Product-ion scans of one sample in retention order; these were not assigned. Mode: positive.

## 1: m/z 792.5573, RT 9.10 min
95.086:5 109.099:6 123.115:4 135.117:4 136.120:3 137.133:3 151.146:4 152.114:3 163.148:4 184.071:53 185.073:11 186.073:4 247.239:2 248.242:4 249.255:3 265.248:8 266.247:4 267.266:3 268.273:4 321.241:3 339.284:14 340.289:4 341.295:9 341.356:2 352.279:6 353.281:4 354.296:6 551.329:3 603.523:2 604.531:4 605.540:100 606.546:54 607.553:11 607.655:3 655.557:3 788.613:2

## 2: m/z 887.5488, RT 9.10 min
53.064:10 109.100:13 121.105:25 123.081:10 135.112:21 143.088:14 159.112:16 161.128:14 167.863:10 175.112:11 184.073:19 185.077:10 202.169:10 204.180:11 223.934:10 224.056:14 243.022:18 266.983:12 269.218:15 283.017:31 283.995:13 284.036:13 297.272:11 335.263:10 339.283:11 341.299:100 342.307:23 492.394:10 605.529:13 606.555:18 627.528:97 628.526:70 628.655:10 629.534:35 630.549:17 703.653:13

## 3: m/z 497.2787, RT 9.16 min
114.088:14 114.107:15 138.070:11 140.887:17 144.136:13 155.003:15 166.019:10 181.078:11 184.075:10 195.924:10 198.087:10 198.173:11 222.195:10 227.080:11 232.928:11 250.942:11 256.944:23 259.028:12 259.134:11 264.279:11 280.991:12 288.950:11 309.973:21 312.171:15 321.027:12 321.987:12 341.296:11 349.794:11 365.966:11 441.207:28 442.226:22 457.267:12 478.298:11 495.305:12 495.349:15 497.277:100

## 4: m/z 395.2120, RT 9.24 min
116.974:26 130.999:27 142.996:35 144.992:44 145.012:28 152.992:29 154.018:26 155.035:39 156.975:42 157.014:32 158.991:71 160.987:44 170.993:78 173.006:90 174.987:89 176.985:50 181.050:33 183.049:31 184.066:52 184.983:68 185.006:86 186.975:32 187.011:39 187.020:28 189.003:100 198.996:45 199.021:52 203.016:30 205.017:29 217.030:37 243.084:31 264.261:37 313.162:74 315.157:47 331.168:35 367.189:29

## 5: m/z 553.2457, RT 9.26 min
169.196:10 173.003:7 184.066:7 189.100:6 197.062:5 199.088:5 227.130:5 245.129:6 257.237:10 263.238:7 265.148:5 270.776:6 282.291:7 294.729:6 295.193:6 296.192:8 303.232:6 306.300:5 309.208:9 310.303:5 313.199:15 317.143:6 322.204:6 323.226:6 331.207:13 350.107:6 367.154:6 419.175:11 420.183:9 423.324:6 441.212:6 464.350:10 497.361:9 509.270:6 534.311:6 553.245:100

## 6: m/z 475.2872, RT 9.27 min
107.084:9 118.922:8 147.118:8 153.066:8 184.072:9 189.937:8 195.139:9 196.139:8 215.127:9 251.043:46 252.042:13 253.041:9 265.847:8 289.053:9 304.081:9 306.227:9 307.105:48 308.108:14 313.198:9 313.272:11 316.125:11 316.153:8 317.133:9 319.283:9 337.279:11 352.223:10 359.919:10 363.162:100 364.163:13 370.082:9 393.113:8 395.110:8 396.110:22 420.919:9 427.095:10 445.273:9

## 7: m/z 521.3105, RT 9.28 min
98.983:5 112.995:11 133.068:5 169.022:4 175.111:4 182.078:6 182.975:5 184.067:16 188.968:4 202.934:5 205.114:6 214.063:4 253.179:5 255.123:5 258.048:4 293.239:4 295.189:5 303.730:4 309.270:4 309.773:4 317.188:5 322.713:4 325.110:4 331.212:5 339.268:5 363.156:5 371.171:5 386.092:4 390.762:5 417.089:5 419.208:5 449.240:4 463.396:5 515.998:5 519.240:16 521.308:100

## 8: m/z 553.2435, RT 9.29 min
107.082:8 153.023:8 157.000:8 166.043:8 175.032:9 178.977:8 184.072:11 192.008:7 197.034:8 221.079:8 229.113:8 237.150:10 252.256:7 264.260:8 276.205:7 295.187:19 313.202:16 314.218:8 323.907:10 328.164:7 331.210:14 333.148:7 359.255:7 361.196:8 372.286:7 388.361:8 406.769:8 413.217:8 419.163:7 421.180:10 423.229:7 425.813:7 427.303:7 520.414:8 529.244:7 553.243:100

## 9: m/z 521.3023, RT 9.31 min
97.066:8 102.088:8 112.995:12 123.111:6 160.975:6 169.082:6 173.112:7 174.984:8 181.046:7 184.062:11 210.942:7 219.165:7 252.034:6 258.884:6 264.259:10 276.954:7 307.094:6 308.101:7 328.158:7 332.214:7 333.262:6 363.154:13 379.149:7 382.155:6 384.038:8 396.105:6 418.719:7 433.370:7 447.364:7 455.383:6 464.247:10 479.232:9 495.814:8 519.237:14 519.381:6 521.302:100

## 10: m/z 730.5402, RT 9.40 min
109.097:8 123.106:5 124.008:5 124.998:6 125.062:5 135.107:5 138.050:6 140.104:5 149.127:6 161.090:5 163.136:8 184.066:100 185.067:5 205.190:5 265.247:14 279.155:6 294.301:9 305.261:7 307.288:8 308.285:5 319.140:5 337.261:25 338.262:9 339.275:35 339.330:5 340.278:18 381.292:5 392.274:17 393.264:7 457.650:5 496.340:5 523.625:5 574.805:6 587.527:5 589.536:9 591.541:10

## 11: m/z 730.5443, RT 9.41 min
95.080:5 97.064:6 98.977:7 125.096:5 126.046:6 151.144:9 161.129:5 177.155:5 183.058:5 184.065:100 185.070:5 209.090:6 247.227:6 277.971:5 293.276:6 307.277:11 337.257:18 338.263:8 339.275:46 339.330:10 340.282:10 341.284:9 341.657:5 352.966:6 357.183:6 362.890:5 390.267:13 392.276:9 393.276:7 470.165:6 478.298:9 534.782:5 587.499:6 589.533:8 590.437:5 591.525:12

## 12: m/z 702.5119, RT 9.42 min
119.079:11 123.111:12 124.997:12 138.093:11 166.058:11 176.143:13 179.142:13 184.066:61 185.076:12 220.987:14 265.167:13 265.243:28 265.274:13 266.271:17 275.184:11 279.258:21 280.265:21 300.143:11 305.695:12 307.000:12 313.258:30 337.258:15 339.274:100 340.278:15 341.283:11 354.199:13 364.243:35 365.059:11 365.241:14 373.212:12 437.301:14 441.313:11 514.947:11 517.417:12 563.510:29 564.526:20

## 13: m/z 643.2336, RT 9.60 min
95.078:7 105.067:7 105.900:7 112.049:8 123.101:8 135.108:12 137.081:8 139.994:7 150.053:7 163.097:7 180.095:7 184.058:26 196.045:7 227.015:7 228.993:7 229.125:7 237.088:7 252.135:8 269.153:7 297.067:7 311.251:7 322.007:7 353.262:8 354.165:9 367.186:7 376.129:7 379.119:7 391.278:7 392.136:10 454.334:7 493.945:7 578.854:7 585.203:7 617.778:7 641.241:8 643.232:100

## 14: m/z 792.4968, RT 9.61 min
95.076:2 97.073:2 97.091:3 109.092:6 121.096:3 123.107:3 135.104:5 151.137:2 154.996:2 184.056:77 185.059:13 186.062:2 249.226:4 258.008:2 265.228:14 266.233:2 267.240:3 274.072:2 321.258:2 339.258:9 341.276:9 342.280:3 352.257:9 354.269:3 401.281:2 422.220:3 603.456:2 604.485:6 605.493:100 606.497:48 607.502:17 608.515:3 643.226:2 789.522:3

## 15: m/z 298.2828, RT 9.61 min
95.078:7 102.083:24 109.089:6 115.951:7 116.104:8 131.074:12 133.969:7 134.052:7 145.966:6 149.063:7 149.116:9 151.128:13 152.979:8 159.109:8 159.131:7 160.972:8 169.078:7 171.104:8 176.966:7 183.100:7 185.060:7 186.168:8 187.149:6 187.992:6 189.869:8 190.922:11 214.075:7 222.874:6 233.044:7 233.918:7 241.126:7 256.231:10 257.219:36 258.233:11 282.177:6 298.282:100

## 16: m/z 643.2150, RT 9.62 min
104.098:3 105.927:3 167.018:3 171.989:3 184.048:7 185.049:3 203.005:5 213.898:3 228.866:3 237.093:3 243.074:3 245.828:3 251.955:3 266.083:3 282.251:3 292.068:3 339.005:3 339.265:3 349.151:3 354.160:3 355.162:3 375.121:5 391.119:3 393.137:4 402.190:3 407.140:3 409.091:3 416.165:3 447.140:3 451.188:3 492.351:3 516.040:3 623.242:4 624.246:4 641.193:3 643.214:100

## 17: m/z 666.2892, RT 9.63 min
102.082:3 124.987:3 140.065:3 184.053:7 186.065:3 199.125:3 208.066:4 220.075:3 252.053:3 252.229:3 264.235:4 290.108:3 313.175:3 345.153:4 349.141:4 350.058:3 363.922:4 369.136:3 372.152:3 377.039:3 433.100:6 434.107:4 447.358:3 473.189:3 477.935:3 506.284:3 524.317:3 565.179:11 566.180:3 621.021:3 621.233:100 621.951:15 622.235:31 622.468:3 622.949:3 623.241:8

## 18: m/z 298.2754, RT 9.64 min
92.864:7 95.074:6 102.083:11 103.068:5 107.075:10 111.069:6 116.957:6 117.056:5 119.075:5 121.087:5 129.119:5 130.104:6 135.104:6 137.115:6 139.090:6 141.055:5 152.071:6 161.991:6 165.140:6 168.835:7 171.101:6 172.148:7 181.142:7 189.858:5 194.849:5 197.895:5 200.175:5 200.197:7 205.856:7 210.854:6 212.858:5 229.155:5 233.883:10 236.858:6 257.216:14 298.274:100

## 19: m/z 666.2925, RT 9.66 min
139.044:5 141.952:4 144.045:4 149.111:4 161.059:6 165.013:4 184.052:4 210.099:4 213.118:4 266.039:4 271.104:4 273.019:4 282.038:4 315.064:5 321.169:5 324.157:4 335.091:5 336.151:4 338.860:5 339.180:5 352.078:4 365.162:5 366.097:4 433.118:10 481.334:4 539.948:4 565.188:6 600.536:4 617.291:4 620.792:5 621.240:100 621.961:22 622.241:22 622.373:4 622.969:6 623.252:14

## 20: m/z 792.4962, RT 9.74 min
91.913:2 95.079:5 97.092:2 109.092:6 110.096:3 111.106:4 121.090:2 124.987:3 135.108:6 137.117:2 138.128:2 149.120:3 154.998:4 163.130:2 184.057:84 185.061:13 186.061:6 247.221:3 265.231:7 266.229:3 267.240:5 339.263:9 340.257:4 340.264:2 341.274:9 342.271:2 352.257:9 353.259:2 354.265:4 421.226:3 604.484:6 605.497:100 606.501:54 607.505:11 608.506:2 789.539:4

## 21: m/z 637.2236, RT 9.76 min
141.051:2 147.099:9 147.825:2 184.047:5 190.139:2 239.017:9 254.128:2 295.069:3 336.980:35 337.131:2 337.987:4 338.984:2 353.146:2 354.987:3 370.726:2 393.035:35 393.111:2 394.037:6 404.289:2 429.188:2 449.095:5 469.059:15 470.056:3 525.113:43 526.117:16 527.125:2 580.969:3 581.169:100 582.171:35 583.169:5 621.223:11 622.233:3 635.318:2 637.226:32

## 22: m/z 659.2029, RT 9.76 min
97.025:3 126.037:3 144.054:3 153.074:3 163.090:4 165.118:3 178.029:3 184.053:5 185.056:3 186.050:3 215.040:3 240.020:3 247.849:3 252.240:3 264.238:3 268.925:3 277.109:4 296.081:3 299.081:3 317.170:3 319.144:3 351.210:3 364.351:3 366.080:3 379.182:3 391.484:3 406.671:3 416.124:3 427.193:3 456.417:3 466.004:3 582.169:4 583.176:7 584.173:3 639.233:5 659.201:100

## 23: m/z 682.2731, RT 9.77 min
150.074:11 151.030:10 170.128:10 181.007:17 184.051:11 196.116:11 239.022:19 268.137:10 283.069:11 335.254:10 336.980:17 339.005:12 349.296:11 377.230:9 393.041:53 394.040:20 395.043:15 417.752:11 423.070:10 495.348:18 525.114:33 526.112:36 527.118:11 540.654:10 546.191:10 580.913:11 581.171:100 582.171:80 583.171:34 584.184:13 637.225:86 638.228:99 639.229:39 640.248:11 643.209:29 644.208:21

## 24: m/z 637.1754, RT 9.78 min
147.087:12 162.982:2 238.998:7 295.048:4 336.955:40 337.959:6 393.006:42 394.008:7 469.021:10 470.022:2 525.073:45 526.075:11 581.124:100 582.127:30 583.129:6 637.174:27

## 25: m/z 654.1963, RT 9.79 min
147.086:7 184.034:3 238.997:2 336.955:17 393.006:23 394.008:4 395.013:2 469.020:4 525.071:32 526.074:9 581.123:100 582.126:38 583.129:8 637.175:70 638.179:30 639.178:8

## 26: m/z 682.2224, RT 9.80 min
141.044:2 147.085:3 148.087:4 184.042:3 239.000:5 262.152:2 336.955:16 337.958:7 338.954:3 369.108:3 393.005:19 394.007:9 395.004:4 412.960:3 449.049:3 469.019:6 470.023:9 471.028:3 525.071:15 525.132:3 526.077:20 527.078:10 528.070:3 581.121:51 582.127:100 582.267:3 583.127:34 583.285:2 584.128:7 585.160:2 637.174:33 638.176:47 638.282:5 639.177:24 640.176:5 643.148:3

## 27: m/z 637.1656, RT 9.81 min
147.084:11 189.122:2 238.994:8 295.043:3 336.949:44 337.951:5 392.999:41 394.001:7 469.012:9 470.017:3 525.063:37 526.066:11 527.069:2 581.114:100 582.117:28 583.119:8 637.163:28

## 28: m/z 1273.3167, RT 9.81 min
525.061:4 581.112:41 582.116:12 583.118:2 637.163:100 638.166:38 639.168:8

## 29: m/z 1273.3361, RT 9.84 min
525.073:6 581.122:41 582.124:13 583.128:3 637.173:100 638.175:39 639.180:9

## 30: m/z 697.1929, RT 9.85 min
147.085:2 184.034:4 336.954:6 393.002:7 394.007:2 469.018:3 525.069:9 526.073:3 581.120:36 582.126:10 583.131:4 637.169:26 638.174:9 639.173:3 659.149:100 660.154:17 677.144:3

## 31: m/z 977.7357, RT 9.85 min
526.076:3 581.124:13 582.119:4 582.127:3 637.173:31 638.174:16 639.177:3 659.150:100 660.151:44 661.159:11 662.166:4 663.167:2 677.164:3 678.158:2

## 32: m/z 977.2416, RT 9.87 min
111.094:2 184.037:6 267.116:2 336.950:2 337.205:3 339.115:3 341.240:6 393.003:2 442.936:2 551.068:2 581.127:10 622.205:2 624.024:2 637.179:27 638.180:11 639.176:4 640.189:3 654.208:3 658.882:2 658.948:3 659.155:100 659.660:3 660.161:41 660.312:2 661.165:10 662.178:2 931.308:3 975.262:3

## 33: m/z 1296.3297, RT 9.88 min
581.123:3 637.176:15 638.181:9 659.156:100 660.159:37 661.163:9 662.161:2

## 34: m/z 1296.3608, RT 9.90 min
184.037:3 581.145:4 582.146:2 600.404:2 637.188:14 638.198:12 639.192:4 659.169:100 659.250:8 660.171:56 660.266:4 661.170:17 661.311:3 662.177:2 677.170:2 700.194:3 977.290:2 1296.379:4

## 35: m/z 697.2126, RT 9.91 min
133.073:2 147.094:3 184.040:7 239.013:2 311.237:2 336.959:6 336.998:2 337.976:2 393.013:8 525.088:8 526.090:3 581.140:34 582.140:9 637.193:19 638.190:7 639.197:4 659.169:100 659.263:5 659.640:3 660.173:24 677.180:3

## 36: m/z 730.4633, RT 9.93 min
95.071:5 96.073:4 97.051:6 104.089:6 109.086:5 123.098:6 129.035:4 147.097:7 161.105:6 167.010:5 168.046:6 171.025:4 184.045:100 191.155:5 261.240:4 294.268:10 307.250:5 308.248:9 310.254:5 312.281:5 337.221:14 337.284:5 338.222:7 339.239:64 340.239:10 365.238:4 392.231:9 393.232:6 479.270:4 488.111:4 582.173:4 589.465:10 590.476:11 591.481:13 618.957:4 684.673:4

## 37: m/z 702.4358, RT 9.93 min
124.981:2 184.047:15 185.046:2 265.210:2 266.242:2 279.229:8 313.218:3 339.234:9 340.242:6 364.202:2 563.447:4 581.178:3 658.004:2 659.187:100 660.191:49 661.193:10 662.199:2 677.191:4 678.220:2 700.223:2

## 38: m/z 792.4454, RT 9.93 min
111.097:2 121.082:3 124.982:4 135.097:3 139.098:2 146.963:3 154.107:2 154.984:2 184.046:100 185.048:10 186.053:5 247.206:4 249.220:2 265.209:9 266.213:4 267.225:4 268.232:3 339.238:8 340.244:4 341.251:10 342.264:2 352.230:11 353.233:3 354.245:4 526.231:3 581.146:2 604.441:7 605.458:80 606.459:41 607.462:12 608.465:6 637.218:3 659.187:3 788.493:4 789.500:4 790.488:3

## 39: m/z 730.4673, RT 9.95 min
81.903:4 109.083:5 135.097:6 147.094:3 149.113:6 154.988:6 162.988:3 165.141:5 167.073:3 184.047:100 188.978:4 221.157:4 239.203:4 263.195:4 264.201:4 265.213:7 294.277:7 306.238:4 307.255:6 308.246:5 309.278:3 310.260:4 311.200:5 312.289:4 337.224:16 338.227:11 339.239:42 340.245:9 367.266:4 390.224:5 392.236:14 460.522:4 589.477:7 591.483:6 592.482:4 659.322:4

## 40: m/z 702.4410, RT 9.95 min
97.051:2 97.092:2 112.041:2 184.047:18 257.213:2 266.248:2 267.250:2 279.229:4 279.282:4 291.820:3 313.225:5 315.253:2 339.239:21 340.245:6 342.754:2 364.206:6 365.218:3 374.993:2 392.229:3 506.285:2 525.885:2 537.176:2 563.464:3 564.470:2 659.193:100 659.352:6 660.198:54 661.196:13 661.266:3 677.198:2 678.206:3 700.226:4

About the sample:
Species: Homo sapiens
MS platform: maXis
Study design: Human gastrointestinal mucosal biopsies and stool were profiled by untargeted LC-MS metabolomics. Aqueous and organic extraction fractions were measured separately.
Run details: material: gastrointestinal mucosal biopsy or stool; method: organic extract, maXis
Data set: Human dataset
